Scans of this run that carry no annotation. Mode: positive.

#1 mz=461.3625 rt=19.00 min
# m/z (Th)	Int.
56.9710	213
69.0670	236
71.0560	286
81.0821	382
83.0810	223
95.0411	310
97.0420	209
111.1450	194
121.0080	178
123.1070	602
127.0451	182
135.0861	244
137.0660	319
147.1410	178
149.0410	313
150.9841	202
173.1340	400
177.1000	213
187.1580	466
199.1980	999
200.2450	897
201.0831	850
205.0511	288
215.0910	191
219.1000	229
225.0541	230
227.1930	186
239.0410	193
261.1150	202
301.0831	248
314.2851	174
331.2131	187
383.3700	985
401.2810	268
425.5030	210
443.3850	799

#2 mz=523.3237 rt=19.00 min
# m/z (Th)	Int.
59.9701	15
86.1130	55
104.1291	663
184.1181	999
258.0790	24
341.2801	34
447.2531	13
480.4320	18
506.4091	175

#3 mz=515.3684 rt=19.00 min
# m/z (Th)	Int.
56.9640	34
58.9641	279
67.0030	45
69.0730	35
70.9440	33
79.0691	822
81.0510	56
83.0100	56
86.0671	67
88.0970	41
91.0680	87
93.0760	167
97.0861	948
98.1000	42
98.9780	93
107.0381	65
109.0571	312
119.0551	693
120.9850	53
123.1141	31
125.0140	52
127.9971	35
137.0480	493
149.1060	58
153.0220	171
166.0310	31
172.0470	39
184.0260	260
239.2340	164
297.3160	35
347.0900	214
403.2250	999
413.2540	217
441.2500	79
459.2590	680
497.2981	89

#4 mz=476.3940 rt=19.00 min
# m/z (Th)	Int.
95.1151	11
149.0320	16
199.1700	999
200.1340	848
221.0650	15
222.1050	16
225.0260	21
226.0220	12
239.1570	16
240.0921	21
295.1270	12
296.0100	10
298.9830	12
300.0800	19
370.1100	21
382.3770	25
459.3930	13

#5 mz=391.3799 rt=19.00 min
# m/z (Th)	Int.
58.9851	123
64.9760	14
72.0340	790
73.0691	550
79.0530	10
148.8080	537
167.0780	999
279.1330	11

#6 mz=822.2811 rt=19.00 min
# m/z (Th)	Int.
81.0290	51
82.9660	37
85.0660	19
86.0880	33
95.1151	33
96.0770	25
96.9531	17
98.9260	15
109.1300	21
121.1260	18
123.0580	15
125.0100	23
140.0650	16
142.1600	43
168.0951	35
184.0600	999
184.8460	15
224.2580	19
290.1801	28
305.2200	19
459.3430	27
460.0061	15
489.9401	30
518.4130	23
539.9431	31
567.5211	34
568.0380	617
568.6040	69
635.5690	27
639.4241	32
675.4131	16
704.2460	20
724.0100	25
764.5670	28
804.3270	39
804.7200	23

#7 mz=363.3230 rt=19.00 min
# m/z (Th)	Int.
54.9871	24
56.9631	341
66.8901	40
68.9531	46
70.9990	33
81.0070	127
83.0900	41
85.1050	35
89.0441	21
97.0860	41
102.0880	43
109.0611	77
111.0320	35
121.0280	41
123.1290	114
133.1591	31
137.1371	24
143.1011	45
145.1480	24
148.9191	362
153.0540	23
181.0170	21
184.1840	28
195.0680	39
202.2090	78
203.2091	30
251.0741	999
284.8940	30
289.3160	21
303.1800	35
306.1960	35
307.1390	564
317.3070	44
327.2431	40
335.1570	40
345.1610	91

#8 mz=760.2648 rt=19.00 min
# m/z (Th)	Int.
69.0171	38
71.0070	80
73.0700	30
81.0110	123
82.9881	91
95.0330	107
97.0070	61
99.0030	57
111.0741	33
140.9880	32
180.1391	33
184.0680	999
185.1290	194
186.0541	34
222.2641	35
239.1450	85
240.1210	65
265.1000	78
282.3200	445
283.2520	562
283.9581	27
298.9020	32
299.3170	43
299.9110	68
301.0670	54
327.2751	225
357.1530	37
359.2720	41
359.9141	38
360.9250	43
361.9810	41
385.3671	32
428.7130	42
701.1910	67
703.4501	47
743.7090	34

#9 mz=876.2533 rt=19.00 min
# m/z (Th)	Int.
81.0270	86
83.1050	88
84.9981	21
86.9530	118
95.0780	145
97.0830	47
98.0870	125
109.0671	97
111.0870	23
112.1530	80
121.1260	43
123.0080	53
126.1320	104
135.1560	39
137.0660	25
140.0871	110
148.9280	29
154.1020	159
168.1301	76
180.2010	27
182.1890	64
184.0860	99
196.1310	94
206.1211	21
210.0960	34
219.2290	37
224.2690	22
235.2660	38
236.1171	56
252.2010	999
254.2401	308
262.1700	245
280.1940	172
298.1981	542
546.8970	37
693.6241	29

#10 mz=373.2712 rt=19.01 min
# m/z (Th)	Int.
56.9690	182
71.0340	214
73.0431	746
81.0881	163
83.0320	297
91.0640	606
93.1020	232
95.0400	245
97.0630	119
101.0560	233
109.0880	227
111.1100	323
112.0030	124
120.9891	124
123.0980	134
129.1050	252
135.1590	123
137.0370	118
147.0900	142
148.9690	193
151.0720	134
161.0131	160
163.0361	161
173.0770	127
177.0600	219
187.1290	126
188.9910	139
271.1480	125
284.8210	299
285.2010	246
285.8920	146
287.0521	999
303.2501	115
317.1350	303
355.1501	707
357.1370	401

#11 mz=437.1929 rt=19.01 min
# m/z (Th)	Int.
57.0751	553
69.0410	169
70.9940	233
72.0770	175
80.9530	382
83.1140	162
89.0530	755
94.9861	363
102.0150	168
111.1280	232
120.9761	256
123.0340	251
133.0710	564
148.9320	403
165.0080	371
167.0500	322
182.0301	270
195.1070	210
201.9960	161
221.0130	188
228.2461	164
239.0980	438
266.2951	189
284.2941	203
285.3491	240
315.1161	219
340.1780	306
341.9950	180
367.1070	158
378.1891	479
378.6561	181
382.2751	915
390.1880	159
402.3340	337
420.3300	999
421.3351	351

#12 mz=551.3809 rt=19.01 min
# m/z (Th)	Int.
72.9570	58
86.0161	110
87.0470	84
104.0831	999
105.0920	145
133.0090	58
146.9960	65
149.0650	125
167.0480	120
168.0800	58
184.0670	845
221.0600	314
222.0750	149
223.0820	201
225.0500	183
225.9610	119
227.1200	164
239.1490	496
240.1850	186
241.0981	299
295.1760	103
296.1090	63
296.9270	65
297.2570	64
299.0490	164
301.0240	140
347.3590	71
369.1590	105
371.0941	231
440.1950	107
492.3270	142
493.3480	943
496.1840	113
534.2720	155
534.5731	131
535.1021	60

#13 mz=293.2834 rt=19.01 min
# m/z (Th)	Int.
54.9120	202
56.9591	425
59.0301	132
66.9941	120
69.0240	463
71.0790	169
83.1010	261
85.0871	103
93.0340	106
97.0161	299
101.0550	459
107.0431	100
109.0410	131
111.0230	204
121.0550	154
122.9850	999
125.1400	106
133.1570	48
135.1041	73
137.1110	82
139.0280	168
148.9890	264
151.0050	49
153.0141	344
163.1180	61
167.0641	92
181.0550	151
191.0950	42
195.2250	139
196.7730	49
197.1440	52
209.1180	139
233.0631	57
236.9620	60
237.2640	85
275.0980	119

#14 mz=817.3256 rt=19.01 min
# m/z (Th)	Int.
70.0720	42
70.9600	74
84.0860	51
85.0750	93
86.0870	999
86.9381	125
88.9320	107
95.0540	98
97.0610	59
108.9441	44
120.9561	49
130.0250	110
133.0881	70
177.0741	50
184.0730	420
185.1621	81
190.8451	44
265.2000	56
266.2331	71
290.1980	39
327.1351	44
416.9021	65
419.1010	50
429.2201	40
445.5041	45
455.1580	45
517.9390	101
534.4870	42
535.3300	38
542.1590	69
569.9010	81
586.1030	56
641.2730	37
700.8401	38
766.2100	58
799.4061	43

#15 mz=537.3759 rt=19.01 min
# m/z (Th)	Int.
71.0851	59
73.0550	66
104.1280	59
123.0351	81
148.9500	184
149.9310	75
167.0850	123
168.1010	59
197.1010	127
239.2130	58
240.1110	57
241.1261	52
280.9301	178
282.0740	141
299.0721	646
300.0590	999
341.3470	52
345.1290	50
345.7540	67
346.1720	64
359.0450	56
360.0721	89
369.1960	49
379.2431	53
407.2961	48
415.9471	247
416.3111	100
425.2531	183
478.2860	52
481.2230	200
481.5670	95
501.1990	64
501.5890	97
504.0500	157
519.3721	198
520.0471	73

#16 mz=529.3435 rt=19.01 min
# m/z (Th)	Int.
81.1070	28
83.0100	24
86.0570	24
94.9190	20
97.0831	31
104.0420	311
105.1060	140
109.1231	33
119.0590	233
127.1200	21
133.0810	58
135.0350	42
141.0600	33
177.0930	24
184.0690	365
185.1220	150
186.0950	90
257.1950	21
277.2300	24
305.9980	29
345.1671	29
362.2630	103
363.2520	116
401.0910	60
417.2580	85
418.2370	593
419.1220	999
419.6620	78
457.3151	101
468.2380	20
471.2791	32
474.2400	187
475.2371	952
475.8580	33
495.3531	28
513.3560	311

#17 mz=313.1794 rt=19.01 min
# m/z (Th)	Int.
54.9290	29
56.9701	109
71.1050	13
81.0930	15
83.0311	12
91.1121	999
95.0640	11
99.0370	101
149.0271	472
200.9881	13
223.0600	10
225.0700	32
257.1320	49

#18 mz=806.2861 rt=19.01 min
# m/z (Th)	Int.
81.0020	330
82.0500	126
83.0570	265
83.9670	175
85.0460	106
95.0280	483
97.0230	195
109.0770	302
111.0490	140
123.0100	253
128.0610	210
184.0880	999
184.9571	208
266.1871	167
267.0620	137
292.1391	143
327.2470	243
414.3760	113
415.2210	381
416.0760	156
417.3181	117
479.2030	106
489.6520	139
490.1411	197
491.1080	173
533.9180	149
574.0180	123
575.2150	140
588.9450	138
618.8141	120
675.1981	190
748.5280	109
748.9580	116
771.4111	337
789.1910	101
789.5471	340

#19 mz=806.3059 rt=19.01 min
# m/z (Th)	Int.
80.9650	59
82.9851	37
86.0310	83
95.0900	38
104.0960	48
109.1330	56
112.0840	44
140.0261	21
147.0290	94
184.0930	999
185.0800	30
268.9630	23
293.1141	31
306.9990	25
328.2090	22
382.7650	39
413.7241	25
423.2550	26
455.9240	23
490.0150	38
495.3051	25
504.0210	25
520.6851	53
530.5701	26
573.4590	30
590.0560	34
603.8091	48
625.5670	175
629.2991	25
633.1660	23
653.2150	33
749.6300	85
772.4910	52
776.6620	29
790.3110	232
790.9930	34

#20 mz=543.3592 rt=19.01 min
# m/z (Th)	Int.
85.0210	15
104.0900	41
105.1030	14
184.1541	10
225.0520	90
281.1610	163
291.0980	18
347.1260	66
375.1440	46
403.1340	16
413.2791	16
430.7361	12
431.3051	803
459.3400	21
484.3051	72
487.2950	999
515.4530	151
525.3030	19

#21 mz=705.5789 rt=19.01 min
# m/z (Th)	Int.
86.9510	72
104.0391	137
123.0281	149
181.1751	90
184.0810	999
185.0370	245
202.0650	81
211.0881	97
219.1000	89
228.0230	73
255.1421	71
324.1410	69
327.2940	239
328.0091	153
328.3571	74
340.3721	121
357.0670	136
381.3550	78
395.1801	70
397.3511	87
413.2170	492
422.2780	76
423.2770	976
426.9140	71
427.7350	69
446.0430	76
449.3051	106
468.2290	99
482.5300	127
517.4680	68
547.2820	123
633.6470	115
645.2360	70
645.5570	143
671.0461	157
687.6750	174

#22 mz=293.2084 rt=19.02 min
# m/z (Th)	Int.
54.9350	102
56.9481	389
59.0691	70
69.0270	173
71.0471	87
71.9920	52
80.9090	64
83.0840	94
83.9530	57
85.9531	51
93.0931	55
96.9200	52
98.0330	52
101.1141	187
102.0361	98
123.0050	164
124.0101	54
126.1260	129
134.9650	47
139.0860	64
154.0371	54
157.0841	75
161.0510	380
163.1940	64
164.1311	77
164.9581	147
171.2041	147
175.1460	67
179.0740	114
192.0520	57
203.0880	340
221.1090	999
234.1320	107
238.0051	124
248.3060	77
276.0220	88

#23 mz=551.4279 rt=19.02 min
# m/z (Th)	Int.
73.0630	13
86.0520	23
91.1150	7
95.1300	10
104.0620	183
146.9940	21
149.1011	34
150.0990	16
167.0620	24
183.9621	14
211.1030	10
221.1080	74
222.0840	63
224.7470	7
225.1490	47
226.0401	34
227.2550	7
239.1320	101
240.0840	71
295.0630	24
296.0031	39
299.0410	48
300.0360	37
312.8910	11
314.1000	9
346.3490	15
355.9510	7
369.1380	21
370.0510	23
370.3860	8
439.1721	48
492.3781	315
495.3231	45
515.4500	14
533.4221	24
551.4350	999

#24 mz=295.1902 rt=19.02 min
# m/z (Th)	Int.
57.0150	229
67.0350	17
69.0730	32
71.0471	29
73.0601	212
81.0630	29
83.0790	34
84.9880	38
91.0620	231
95.0840	55
97.1121	26
100.9920	18
109.1300	49
121.1621	19
123.1120	34
133.0910	35
137.0300	37
147.1140	24
149.0750	23
151.0950	17
161.1180	32
165.0550	21
171.0280	16
175.0230	25
179.1141	19
193.0931	19
221.0880	84
225.0800	999
225.9620	16
226.9940	163
229.0270	28
231.1411	16
239.1390	77
249.0900	30
253.0350	15
276.9940	33

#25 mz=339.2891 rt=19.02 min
# m/z (Th)	Int.
54.9581	116
56.9890	252
67.0321	50
71.0230	142
83.0750	217
85.0700	74
95.1240	144
97.0551	188
101.0540	82
109.0860	99
111.0810	150
121.1610	117
123.1240	59
125.0980	61
130.9510	72
135.1381	87
144.9410	46
147.0231	47
149.1651	47
167.1331	56
169.1100	44
170.9650	119
175.0010	236
180.9660	53
185.0161	234
188.9910	244
191.0921	49
195.0150	75
199.0970	134
202.9550	98
209.0640	47
213.0871	67
227.0910	49
240.9030	46
283.1230	999
321.2930	146

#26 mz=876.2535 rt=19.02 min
# m/z (Th)	Int.
97.0940	144
112.1191	151
126.1221	243
140.1381	122
168.8371	94
173.0600	132
183.0561	115
183.9951	391
194.1471	122
196.9510	120
210.1160	139
235.2850	140
236.2380	94
237.2460	116
252.2041	924
253.2210	999
254.3090	324
262.2200	379
280.0571	121
281.0120	105
298.1890	409
299.2760	657
327.1601	125
380.7390	102
391.8050	111
416.9190	97
495.2201	93
546.8461	161
595.1741	97
615.0181	99
694.6611	107
712.7270	119
753.0981	232
811.5380	130
837.0080	98
860.3780	112

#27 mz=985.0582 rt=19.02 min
# m/z (Th)	Int.
80.9260	743
95.1111	535
100.1320	446
103.9690	399
156.0961	535
262.2990	460
297.0120	557
315.3260	476
327.2680	730
328.2550	769
412.9550	484
455.9370	391
469.9070	542
512.0320	578
544.0380	470
550.2060	767
550.8411	504
551.9370	823
561.7210	561
572.0620	510
600.0270	526
610.9471	512
625.1730	591
675.5960	438
704.6030	452
711.5050	530
721.4900	999
726.9111	596
740.9731	642
743.9190	648
748.0680	577
791.1440	618
868.3671	428
874.2421	517
875.6040	859
969.9830	430

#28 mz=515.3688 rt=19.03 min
# m/z (Th)	Int.
56.9610	126
59.0041	163
79.0270	214
81.0260	141
85.0161	212
85.9270	127
97.0281	266
104.0360	136
108.9880	226
119.1450	670
120.0320	190
125.1140	146
135.1411	113
137.0580	154
146.9820	109
153.0741	102
184.1131	169
184.9831	90
215.0180	161
229.1740	150
292.1771	107
313.2830	107
327.3260	141
341.4040	145
348.1740	243
359.3910	158
403.2450	251
404.2881	999
404.8110	130
414.3321	873
415.1400	107
434.0330	97
457.2550	360
460.2990	736
481.4410	490
498.2590	158

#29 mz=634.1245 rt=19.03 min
# m/z (Th)	Int.
66.9860	68
69.0420	36
88.9980	18
95.0800	999
110.0541	28
111.1210	20
112.0880	19
113.1411	138
120.9271	14
128.0150	15
130.0621	64
133.0310	18
138.0840	89
156.0121	661
174.1840	146
184.1430	43
291.0220	19
344.2151	14
355.8201	36
356.8051	28
383.6581	47
384.1960	19
384.9431	18
399.8240	17
426.7631	23
440.4311	30
440.8670	66
467.7310	60
468.8400	19
482.7931	19
483.6870	25
497.1950	17
509.8281	29
524.5220	17
524.9941	51
551.9790	61

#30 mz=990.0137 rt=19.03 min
# m/z (Th)	Int.
148.8290	217
204.9701	177
219.1160	193
296.9581	267
353.8750	174
393.6720	382
395.9011	183
396.8161	170
409.7180	326
423.9860	171
438.7350	296
439.8420	215
451.6750	361
465.7480	288
466.2950	178
466.7510	255
480.8570	438
482.7860	170
492.8250	207
508.6801	167
518.2700	184
523.1150	183
523.9100	224
524.9430	195
534.7960	184
535.9020	999
543.2231	216
608.8060	289
609.9490	239
617.9891	720
622.0160	364
660.0730	220
661.7020	246
681.6531	257
822.6351	236
929.8021	229

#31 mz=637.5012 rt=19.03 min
# m/z (Th)	Int.
80.9990	10
83.0051	17
97.1120	19
109.0271	11
111.0680	10
119.0760	13
147.1390	15
184.0430	54
184.9970	18
189.0850	18
239.1290	16
336.9130	57
337.3711	20
352.9610	10
355.2371	26
377.3770	14
381.1830	14
393.1630	104
413.4040	20
469.1860	80
469.8871	12
491.3850	31
507.4830	13
525.1320	464
577.4731	12
581.2960	999
601.5751	19
619.4620	28

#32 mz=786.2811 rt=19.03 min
# m/z (Th)	Int.
71.0220	31
81.0050	53
84.0951	37
85.9950	44
95.0700	129
99.9000	21
109.0210	53
123.0980	51
124.9490	25
140.1131	352
141.0871	151
151.0780	23
153.9550	49
155.1400	29
164.9901	23
167.1761	26
168.1801	30
169.0361	72
170.0940	23
184.0330	999
185.0311	156
208.0750	24
264.1830	48
265.2701	189
266.1681	42
280.2531	95
281.1170	115
283.2631	26
290.2420	74
291.2440	175
308.2250	288
309.2950	650
309.8271	40
327.2240	72
601.1930	23
711.9350	21

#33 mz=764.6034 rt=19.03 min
# m/z (Th)	Int.
71.0530	205
82.9960	21
86.0140	20
95.0740	18
104.0270	19
115.0800	300
133.1420	101
149.0240	999
161.0840	21
167.0260	294
184.0070	359
196.1161	18
240.1810	20
245.0941	21
279.0880	85
309.3060	21
357.3850	28
363.4060	23
381.4160	93
391.3850	23
392.2561	21
406.2690	90
408.4830	22
465.3281	20
467.2670	20
476.2430	17
564.3180	21
580.1930	19
581.4020	44
601.8020	33
634.1641	17
675.7170	21
681.9190	18
693.8670	28
707.1691	20
746.4880	159

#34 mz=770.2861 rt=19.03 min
# m/z (Th)	Int.
69.0300	161
70.0080	69
81.0500	353
83.0700	247
85.0170	67
97.1080	225
109.0280	317
111.1030	104
123.1421	162
125.1370	42
137.1450	68
183.9810	437
249.2150	108
266.2291	114
267.1870	183
292.2510	166
301.1530	114
302.2280	46
310.2670	539
327.2140	67
328.2701	54
379.2401	319
379.7501	115
380.3290	423
391.8891	41
412.1960	46
413.2690	842
414.2701	999
414.8391	57
489.9740	513
522.1180	70
533.9821	173
588.1500	109
618.0881	40
631.9670	47
674.3750	47

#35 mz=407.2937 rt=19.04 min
# m/z (Th)	Int.
54.9800	63
56.9800	306
69.0360	85
71.0110	76
80.9840	82
83.0760	105
85.0580	48
95.1051	115
107.1441	47
109.1180	58
111.0610	60
121.0190	58
123.0940	115
126.9580	42
133.0180	44
135.1080	91
137.0250	52
147.0480	40
149.0140	85
155.1211	40
165.0550	101
179.0900	31
239.0640	158
281.2031	38
291.0881	30
295.2550	675
323.2791	30
337.1040	36
341.2160	30
347.3000	59
349.0660	34
351.2300	999
361.3210	128
371.2480	43
379.2050	28
389.2640	235

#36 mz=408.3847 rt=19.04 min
# m/z (Th)	Int.
55.0350	73
56.9750	330
69.0180	136
71.0041	250
80.9940	274
83.0620	190
89.0540	73
95.0870	162
97.0770	143
98.1180	79
109.1140	148
111.0690	101
125.0540	92
133.0550	177
137.0051	153
138.0000	80
149.0591	952
150.1201	78
159.1201	92
161.0921	84
163.0981	136
166.9250	265
169.9890	90
174.9900	112
195.1281	184
202.1851	88
240.2370	75
250.2420	233
267.0131	89
279.1970	116
282.3401	109
295.1180	134
296.1130	394
351.1180	106
352.1430	999
372.2890	282

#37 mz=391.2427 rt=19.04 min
# m/z (Th)	Int.
148.8740	999
167.0510	778

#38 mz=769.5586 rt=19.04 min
# m/z (Th)	Int.
123.0660	10
184.0961	117
185.0890	16
301.1530	52
379.2570	357
395.0941	14
413.3040	999
414.3900	11
586.4920	11

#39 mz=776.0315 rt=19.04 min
# m/z (Th)	Int.
80.9920	283
95.0730	190
97.1001	185
224.1930	299
236.1791	341
237.2611	145
280.1760	195
356.7010	192
384.8780	400
399.7060	312
427.1170	147
441.8190	432
442.6761	153
468.8460	377
469.4030	153
472.7450	251
483.7671	215
484.9930	204
489.9980	345
495.7940	169
509.9980	358
510.4900	200
510.9270	999
514.5731	377
514.9700	205
515.7791	144
526.8900	138
533.7991	189
542.7200	577
552.9661	144
578.8710	458
591.6381	150
591.9440	181
605.9680	571
716.0370	700
758.1470	209

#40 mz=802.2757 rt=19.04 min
# m/z (Th)	Int.
69.0540	52
71.1020	58
81.0300	135
83.1070	119
83.9430	44
85.0840	49
93.0881	81
95.0380	237
96.0520	118
97.1000	57
98.0740	51
100.0890	77
107.0290	83
109.0841	150
121.0510	53
123.1161	61
141.0471	66
151.1180	55
154.1001	49
155.0860	101
168.1411	49
182.1641	65
183.9501	284
201.0701	48
224.1100	73
228.1691	46
245.1980	69
263.1750	195
270.2621	74
280.2770	999
281.0211	54
284.1450	54
306.2961	395
324.2940	388
600.0110	195
784.3810	68

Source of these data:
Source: Homo sapiens
MS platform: Orbitrap Eclipse
Study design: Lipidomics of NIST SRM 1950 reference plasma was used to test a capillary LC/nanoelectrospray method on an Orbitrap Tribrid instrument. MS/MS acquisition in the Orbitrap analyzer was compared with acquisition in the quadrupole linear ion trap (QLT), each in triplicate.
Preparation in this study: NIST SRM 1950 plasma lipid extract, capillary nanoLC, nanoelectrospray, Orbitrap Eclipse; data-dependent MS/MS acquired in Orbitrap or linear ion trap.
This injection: material: plasma (NIST SRM 1950 reference material); method: MS/MS in quadrupole linear ion trap
Dataset: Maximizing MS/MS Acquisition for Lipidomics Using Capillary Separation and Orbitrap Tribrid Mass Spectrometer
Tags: lipidomics, nanoLC, tribrid instrument
